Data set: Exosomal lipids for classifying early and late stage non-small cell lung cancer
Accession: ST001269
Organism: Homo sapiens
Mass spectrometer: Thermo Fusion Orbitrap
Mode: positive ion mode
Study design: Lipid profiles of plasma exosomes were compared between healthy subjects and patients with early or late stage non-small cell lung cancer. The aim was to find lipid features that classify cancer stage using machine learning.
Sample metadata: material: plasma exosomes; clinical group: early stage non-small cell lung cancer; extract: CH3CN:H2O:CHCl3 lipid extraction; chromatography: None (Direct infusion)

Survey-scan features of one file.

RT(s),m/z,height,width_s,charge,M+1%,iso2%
490,769.594,6.7e4,48,-,-,-
495,716.401,1.0e5,215,-,-,-
495,553.390,9.4e4,108,-,-,-
495,736.572,8.4e4,54,-,-,-
495,525.374,8.0e4,129,-,-,-
495,670.468,7.9e4,32,-,-,-
495,538.162,7.7e4,38,-,-,-
495,687.631,7.4e4,70,-,-,-
501,419.775,1.0e5,226,-,-,-
501,610.489,7.5e4,97,-,-,-
506,672.526,8.0e4,43,-,-,-
506,837.620,7.5e4,75,-,-,-
506,372.220,6.9e4,38,-,-,-
522,666.434,7.9e4,27,-,-,-
528,389.257,3.7e5,38,-,-,-
533,249.185,2.7e5,253,-,-,-
533,277.216,1.2e5,264,-,-,-
533,269.267,9.2e4,70,-,-,-
533,446.120,9.0e4,48,-,-,-
539,269.138,1.3e5,258,-,-,-
539,649.384,1.1e5,113,-,-,-
539,525.375,6.9e4,43,-,-,-
544,876.801,8.1e5,248,-,-,-
544,269.175,1.2e5,86,-,-,-
544,424.282,1.1e5,248,-,-,-
544,904.831,1.1e5,38,-,-,-
544,299.162,1.0e5,124,-,-,-
544,251.164,9.9e4,188,-,-,-
544,253.143,9.3e4,118,-,-,-
544,692.625,8.8e4,32,-,-,-
544,267.195,8.2e4,43,-,-,-
544,253.180,7.9e4,54,-,-,-
544,602.375,7.3e4,48,-,-,-
549,389.257,3.5e5,54,-,-,-
549,624.847,1.9e5,274,-,-,-
549,173.448,1.7e5,70,-,-,-
549,167.070,1.6e5,43,-,-,-
549,583.377,1.1e5,215,-,-,-
549,518.319,9.8e4,248,-,-,-
549,303.193,9.7e4,215,-,-,-
549,372.231,8.7e4,65,-,-,-
555,237.148,1.0e5,210,-,-,-
555,205.159,8.8e4,264,-,-,-
555,796.622,8.7e4,54,-,-,-
555,296.295,7.1e4,27,-,-,-
560,362.926,3.1e5,108,-,-,-
560,562.343,9.0e4,102,-,-,-
576,252.159,1.0e5,32,-,-,-
576,572.845,8.9e4,48,-,-,-
582,204.089,8.5e4,48,-,-,-
582,186.222,7.7e4,48,-,-,-
587,904.832,9.8e4,48,-,-,-
587,230.175,7.3e4,38,-,-,-
608,764.574,6.8e5,32,-,-,-
608,750.559,3.4e5,27,-,-,-
608,670.468,1.1e5,54,-,-,-
